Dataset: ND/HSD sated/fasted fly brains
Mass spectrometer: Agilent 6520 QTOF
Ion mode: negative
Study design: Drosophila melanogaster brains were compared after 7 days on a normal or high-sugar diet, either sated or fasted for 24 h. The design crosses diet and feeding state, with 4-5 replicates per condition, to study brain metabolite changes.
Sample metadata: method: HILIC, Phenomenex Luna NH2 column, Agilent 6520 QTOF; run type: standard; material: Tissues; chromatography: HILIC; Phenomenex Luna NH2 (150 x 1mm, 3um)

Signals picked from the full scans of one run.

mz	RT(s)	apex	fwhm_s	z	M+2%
495.066	1150	1.6e3	4	-	-
431.040	1151	9.9e3	6	-	-
542.072	1152	2.1e4	8	-	-
291.084	1152	9.6e3	7	-	-
96.971	1152	9.1e3	7	-	-
519.053	1152	8.7e3	7	1	-
260.029	1152	4.1e3	8	-	-
712.140	1152	3.9e3	10	1	13
344.989	1152	2.8e3	8	-	-
374.998	1152	2.0e3	8	-	-
78.960	1152	1.8e3	6	-	-
329.030	1152	1.6e3	22	-	-
289.035	1153	5.8e4	9	1	-
337.002	1153	1.0e4	8	1	-
414.979	1153	7.4e3	8	1	-
549.061	1153	5.4e3	8	1	-
422.965	1153	3.9e3	8	-	-
444.988	1153	3.9e3	9	1	-
300.979	1153	3.3e3	4	-	-
199.003	1153	2.8e3	8	-	-
492.958	1153	2.5e3	10	1	27
500.936	1153	2.4e3	12	1	-
182.999	1153	2.4e3	7	-	-
579.060	1153	2.0e3	4	-	-
551.115	1153	1.7e3	9	-	-
463.094	1153	1.6e3	4	-	-
525.071	1153	1.6e3	9	-	-
367.012	1154	8.9e3	9	1	-
173.006	1154	5.0e3	4	-	-
696.143	1154	2.3e3	10	1	-
388.968	1156	3.7e3	14	1	-
698.123	1157	5.0e3	11	1	8
207.016	1157	3.8e3	14	-	-
356.990	1158	3.2e3	9	-	-
207.067	1159	2.5e3	18	-	-
352.857	1159	1.6e3	8	-	-
118.944	1159	1.5e3	7	-	-
292.893	1160	6.0e3	20	-	-
348.905	1160	5.1e3	11	-	-
174.945	1160	4.8e3	4	-	-
310.902	1160	3.2e3	16	-	-
254.911	1160	2.4e3	12	-	-
408.870	1160	1.8e3	10	-	-
253.915	1160	1.6e3	8	-	-
252.916	1161	1.4e4	8	-	-
389.048	1161	3.9e3	9	1	19
258.922	1161	3.9e3	32	-	-
274.888	1161	2.1e3	13	-	-
234.921	1161	1.6e3	20	-	-
330.895	1162	3.5e3	11	1	-
370.870	1162	2.1e3	18	-	-
352.861	1162	2.0e3	21	-	-
426.882	1163	3.3e3	13	1	30
173.958	1163	2.5e3	30	-	-
232.926	1164	8.6e3	20	-	-
336.899	1164	7.5e3	25	-	-
338.897	1164	1.6e3	20	-	-
335.903	1165	1.9e3	22	-	-
288.951	1166	9.4e3	7	1	11
366.928	1166	6.5e3	8	1	20
396.866	1166	5.3e3	19	-	-
444.907	1166	3.1e3	9	-	-
287.953	1166	2.4e3	8	-	-
365.932	1166	1.8e3	8	-	-
198.958	1167	2.6e3	7	-	-
337.900	1167	2.0e3	27	-	-
534.809	1169	1.9e3	12	1	35
397.866	1169	1.7e3	19	-	-
414.873	1169	1.5e3	18	-	-
474.843	1170	4.3e3	12	-	-
456.833	1170	1.6e3	15	-	-
348.912	1170	1.6e3	8	-	-
326.962	1171	4.0e3	8	1	13
384.968	1171	3.1e3	10	1	-
229.011	1171	2.9e3	8	-	-
528.052	1172	5.1e3	10	1	-
784.150	1173	2.2e5	9	1	8
391.572	1173	2.5e4	10	2	-
806.129	1173	1.6e4	10	1	10
291.084	1173	1.2e4	12	1	-
822.104	1173	7.2e3	10	1	17
255.090	1173	5.0e3	9	1	-
455.097	1173	4.1e3	9	1	-
792.135	1173	1.9e3	10	1	-
314.965	1173	1.9e3	18	-	-
157.124	1173	1.6e3	65	-	-
406.022	1176	3.3e3	10	1	23
517.028	1176	2.9e3	10	-	-
439.052	1176	2.8e3	10	-	-
502.010	1177	1.9e4	9	1	12
424.033	1177	1.5e4	8	1	9
384.010	1177	3.1e3	10	-	-
346.056	1178	1.5e5	9	1	3
361.075	1178	2.6e4	10	-	-
368.037	1178	6.5e3	9	1	-
693.117	1178	6.1e3	7	1	-
579.987	1178	5.8e3	10	1	21
360.073	1178	3.4e3	8	-	-
782.134	1178	2.6e3	10	1	-
561.976	1179	2.3e3	10	-	-
657.964	1179	2.1e3	11	-	-
134.046	1180	1.9e3	4	-	-
112.938	1180	1.6e3	19	-	-
353.028	1189	2.3e3	14	-	-
121.030	1190	2.6e5	23	1	-
165.020	1190	2.3e5	23	1	1
77.041	1190	1.7e4	23	1	-
187.001	1190	5.1e3	18	-	-
202.976	1194	2.6e3	15	-	-
123.036	1195	2.3e3	22	-	-
386.034	1205	2.9e3	11	-	-
294.887	1211	1.6e3	37	-	-
234.917	1212	2.2e3	14	-	-
210.914	1212	1.6e3	28	-	-
194.908	1221	9.5e3	11	-	-
273.883	1221	2.2e3	14	-	-
270.882	1221	2.0e3	17	-	-
272.883	1222	1.0e4	12	-	-
350.861	1222	3.9e3	12	-	-
116.929	1222	2.0e3	13	-	-
176.896	1222	1.8e3	13	-	-
428.834	1222	1.7e3	14	1	-
428.839	1223	1.7e3	12	-	-
518.005	1237	1.1e4	12	1	14
400.006	1237	5.8e3	10	1	11
673.959	1237	2.8e3	12	1	28
725.108	1237	2.7e3	7	1	-
422.012	1237	2.4e3	10	-	-
291.085	1237	2.3e3	10	-	-
362.051	1238	1.5e5	11	1	2
440.028	1238	1.6e4	10	1	9
384.032	1238	8.2e3	11	1	10
595.981	1238	6.0e3	13	1	-
194.935	1238	2.4e3	19	-	-
691.972	1239	1.6e3	19	-	-
176.929	1257	1.6e3	33	-	-
286.912	1263	3.5e3	38	-	-
207.070	1264	2.9e3	178	-	-
208.935	1264	2.5e3	44	-	-
535.808	1264	1.8e3	53	-	-
210.920	1266	2.6e3	34	-	-
210.919	1267	2.9e3	29	-	-
288.912	1267	1.6e3	45	-	-
150.937	1269	1.8e3	30	-	-
293.890	1271	2.0e3	39	-	-
476.840	1279	2.9e3	50	-	-
297.000	1280	7.2e3	11	1	-
473.846	1280	2.2e3	53	-	-
316.974	1281	5.7e3	9	-	-
312.973	1281	5.1e3	11	-	-
438.958	1281	3.6e3	9	-	-
352.993	1281	2.3e3	8	-	-
294.889	1281	2.2e3	48	1	-
508.951	1281	2.0e3	11	1	23
455.970	1281	1.6e3	9	-	-
430.835	1281	1.6e3	49	-	-
275.018	1282	8.4e4	10	1	3
456.967	1282	6.2e3	9	1	12
291.083	1282	4.7e3	8	-	-
360.980	1282	4.4e3	7	-	-
397.865	1282	3.5e3	46	-	-
430.971	1282	3.2e3	8	1	-
394.949	1282	3.0e3	9	-	-
378.991	1282	2.9e3	9	1	-
534.943	1282	2.6e3	10	1	27
312.898	1282	2.1e3	47	1	-
414.873	1283	3.2e3	57	-	-
412.824	1283	2.8e3	50	1	-
534.809	1285	4.2e3	55	-	-
456.832	1285	3.3e3	51	1	-
245.008	1286	1.9e3	8	-	-
199.001	1286	1.5e3	10	-	-
474.842	1287	8.1e3	57	1	-
395.868	1287	3.0e3	51	-	-
303.012	1287	1.5e3	9	-	-
134.046	1295	2.7e3	17	1	-
85.031	1295	1.8e3	14	-	-
372.971	1296	2.0e4	18	1	12
371.974	1296	4.7e3	18	-	-
191.020	1297	1.8e5	14	1	2
173.007	1297	2.5e4	16	1	-
294.994	1297	2.5e4	15	1	9
309.507	1297	2.3e4	12	2	-
117.020	1297	7.2e3	14	1	-
129.020	1297	7.0e3	14	1	-
154.993	1297	7.0e3	13	-	-
293.997	1297	6.8e3	16	-	-
742.068	1298	9.3e4	13	1	7
620.020	1298	2.9e4	13	1	-
764.050	1298	1.1e4	14	1	8
780.023	1298	7.2e3	14	1	15
111.009	1298	7.0e3	14	-	-
147.030	1298	3.5e3	14	-	-
820.044	1298	3.0e3	14	1	12
390.037	1298	2.5e3	10	-	-
802.033	1298	2.4e3	12	1	16
642.001	1298	1.8e3	14	1	-
502.929	1298	1.6e3	14	-	-
391.033	1299	8.1e3	9	1	-
450.948	1299	3.8e3	16	1	16
679.961	1299	1.8e3	12	-	-
657.974	1299	1.5e3	14	1	-
484.960	1300	2.0e3	12	-	-
197.040	1304	3.0e4	10	-	-
301.014	1304	6.9e3	10	1	-
116.027	1304	4.9e3	10	-	-
300.017	1304	1.9e3	13	-	-
377.994	1305	3.9e3	11	-	-
378.991	1306	1.4e4	11	1	10
206.968	1306	3.3e3	11	-	-
456.968	1306	2.7e3	10	-	-
222.942	1306	2.0e3	14	-	-
366.937	1307	9.6e3	8	1	-
226.942	1307	8.7e3	8	1	-
444.914	1307	4.9e3	11	1	20
288.960	1307	4.6e3	9	-	-
365.942	1307	2.5e3	9	-	-
522.890	1307	2.3e3	9	-	-
443.917	1307	1.6e3	8	-	-
304.920	1308	2.2e3	9	-	-
418.917	1314	5.5e3	15	1	-
184.986	1315	3.4e4	17	1	-
340.940	1315	1.1e4	12	-	-
262.963	1315	1.1e4	10	1	6
370.979	1315	2.3e3	14	-	-
414.876	1315	2.1e3	18	-	-
166.977	1315	2.1e3	12	-	-
341.939	1315	1.9e3	11	-	-
496.894	1316	3.0e3	14	1	21
312.902	1320	1.6e3	14	-	-
194.935	1322	2.5e3	14	-	-
208.936	1322	2.0e3	10	-	-
156.946	1323	3.2e3	92	-	-
208.933	1324	2.5e3	17	-	-
322.929	1331	1.4e4	15	1	13
226.942	1331	8.3e3	13	-	-
148.965	1331	6.2e3	12	-	-
167.978	1331	4.7e3	11	-	-
426.901	1331	1.8e3	12	-	-
149.968	1331	1.7e3	13	-	-
138.935	1331	1.6e3	20	-	-
166.975	1332	2.1e4	11	-	-
244.952	1332	1.4e4	13	1	11
334.957	1332	5.1e3	9	-	-
156.940	1333	8.9e3	14	-	-
400.906	1333	6.7e3	16	1	19
234.917	1333	5.7e3	20	1	-
478.883	1333	2.8e3	18	-	-
227.945	1333	2.8e3	12	-	-
78.960	1334	8.1e3	12	-	-
335.957	1334	2.4e3	7	-	-
479.886	1334	1.7e3	17	-	-
194.938	1340	2.7e3	20	-	-
157.123	1340	1.5e3	78	-	-
288.911	1347	1.6e3	27	-	-
194.936	1349	2.6e3	28	-	-
270.882	1351	2.5e3	126	-	-
210.918	1354	2.8e3	38	-	-
186.976	1354	1.5e3	54	-	-
503.999	1365	1.8e4	11	1	9
463.978	1365	6.7e3	12	1	13
504.999	1365	3.5e3	11	1	-
659.954	1365	2.2e3	11	1	-
158.927	1365	1.6e3	13	-	-
426.023	1366	1.5e5	12	1	3
581.977	1366	9.1e3	10	1	15
448.004	1366	7.9e3	13	1	6
291.084	1366	5.0e3	12	1	-
346.056	1366	2.2e3	13	-	-
343.995	1366	2.0e3	48	-	-
485.985	1367	2.2e3	12	1	-
517.852	1368	2.0e3	28	-	-
458.829	1371	1.7e3	40	-	-
214.912	1376	1.7e3	11	-	-
208.933	1390	3.0e3	15	-	-
455.835	1390	1.6e3	59	-	-
345.008	1391	5.4e3	13	-	-
398.953	1391	4.3e3	11	-	-
270.882	1391	2.8e3	42	-	-
372.864	1391	1.7e3	30	-	-
338.988	1392	2.9e4	12	1	-
360.970	1392	3.5e3	12	-	-
458.920	1392	3.1e3	11	1	-
137.937	1392	1.5e3	36	-	-
376.944	1393	3.2e3	12	-	-
380.906	1394	1.6e3	40	1	-
343.997	1395	2.0e3	40	-	-
208.935	1407	3.6e3	66	-	-
286.912	1413	4.1e3	62	-	-
288.910	1413	1.9e3	63	-	-
312.903	1414	1.9e3	10	-	-
176.930	1414	1.7e3	15	-	-
186.974	1415	1.6e3	39	-	-
424.560	1427	1.7e3	8	-	-
655.793	1427	1.5e3	79	-	-
413.874	1429	1.8e3	13	-	-
395.549	1430	1.8e3	17	-	-
413.858	1430	1.8e3	40	-	-
760.766	1431	1.6e3	104	-	-
578.816	1432	6.1e3	309	1	-
291.083	1433	6.2e3	25	1	-
372.865	1433	1.7e3	45	-	-
597.969	1434	5.7e3	13	1	17
405.060	1434	2.0e3	5	-	-
521.989	1435	2.0e3	21	-	-
362.051	1435	1.8e3	17	-	-
700.799	1435	1.6e3	27	1	-
442.017	1436	8.7e4	15	1	3
519.993	1436	1.2e4	13	-	-
388.053	1436	3.3e3	18	-	-
682.789	1436	1.8e3	106	-	-
463.999	1437	5.1e3	17	-	-
479.972	1437	4.5e3	14	1	-
776.107	1437	4.0e3	17	-	-
675.950	1437	1.5e3	13	-	-
387.551	1439	8.8e3	18	-	-
405.058	1439	4.4e3	14	-	-
521.005	1439	2.7e3	18	-	-
673.063	1439	2.0e3	13	-	-
380.905	1439	1.7e3	53	1	-
336.028	1439	1.7e3	16	-	-
414.547	1440	1.1e4	15	2	-
134.048	1440	5.4e3	14	-	-
502.514	1440	2.5e3	14	1	-
541.503	1440	2.3e3	14	1	-
408.017	1440	1.6e3	8	-	-
403.556	1441	1.4e5	14	2	-
808.118	1441	1.2e5	13	1	11
832.068	1441	8.9e3	13	1	18
511.517	1441	7.2e3	13	2	-
422.534	1441	7.0e3	14	2	-
850.074	1441	6.9e3	12	1	26
472.528	1441	6.2e3	14	2	-
846.073	1441	5.7e3	15	1	34
520.522	1441	3.3e3	14	1	-
577.819	1441	3.0e3	227	-	-
728.151	1441	2.8e3	14	1	-
453.536	1441	1.8e3	14	2	-
501.529	1441	1.8e3	17	-	-
830.099	1442	1.1e4	14	1	-
433.539	1442	9.4e3	13	2	-
529.527	1442	3.5e3	11	2	-
928.053	1442	2.8e3	13	1	26
490.538	1442	2.5e3	15	2	-
550.506	1442	2.3e3	13	1	-
503.010	1442	1.6e3	13	2	-
811.117	1443	3.2e3	15	1	-
910.040	1443	3.1e3	13	1	21
407.548	1444	2.3e3	13	-	-
399.097	1444	1.6e3	15	-	-
744.083	1445	2.9e3	23	1	-
457.832	1445	2.6e3	99	-	-
416.872	1445	1.6e3	208	-	-
371.868	1447	1.8e3	193	-	-
766.103	1447	1.6e3	37	1	-
622.820	1447	1.5e3	15	-	-
580.814	1448	2.6e3	104	-	-
657.791	1448	1.8e3	32	-	-
499.842	1448	1.8e3	199	-	-
439.875	1449	1.9e3	98	-	-
413.858	1449	1.7e3	13	-	-
596.817	1450	1.6e3	31	-	-
371.538	1451	2.9e3	15	2	-
358.880	1453	1.6e3	26	-	-
880.022	1456	2.1e3	106	-	-
119.036	1457	8.3e3	29	-	-
1040.039	1457	7.3e3	5	1	-
806.987	1457	3.6e3	22	-	-
966.997	1457	2.1e3	26	-	-
374.853	1458	1.5e3	59	-	-
116.963	1463	3.2e3	147	-	-
382.550	1465	3.8e3	42	2	-
184.985	1465	3.0e3	17	-	-
122.033	1465	2.8e3	112	-	-
426.021	1465	1.8e3	21	-	-
172.958	1466	8.7e4	327	-	-
413.874	1466	1.6e3	9	-	-
174.956	1467	8.2e3	285	1	-
358.879	1467	1.6e3	63	-	-
156.946	1468	5.2e3	306	-	-
274.881	1468	3.8e3	134	1	26
150.938	1468	1.6e3	63	-	-
258.921	1469	1.1e4	338	-	-
194.938	1469	4.3e3	125	-	-
259.921	1469	2.8e3	145	-	-
138.937	1469	1.8e3	135	-	-
173.958	1470	8.9e3	305	-	-
260.919	1471	1.8e3	59	-	-
132.936	1472	2.8e3	243	-	-
192.904	1472	2.6e3	262	-	-
214.914	1473	2.4e3	97	-	-
154.948	1474	5.9e4	344	-	-
136.937	1474	1.5e4	273	-	-
234.921	1474	4.6e3	279	-	-
210.919	1474	4.0e3	173	-	-
553.817	1474	1.5e3	217	-	-
312.900	1475	3.5e3	158	-	-
318.888	1475	2.4e3	245	-	-
455.835	1475	2.0e3	197	-	-
270.881	1476	3.1e3	95	-	-
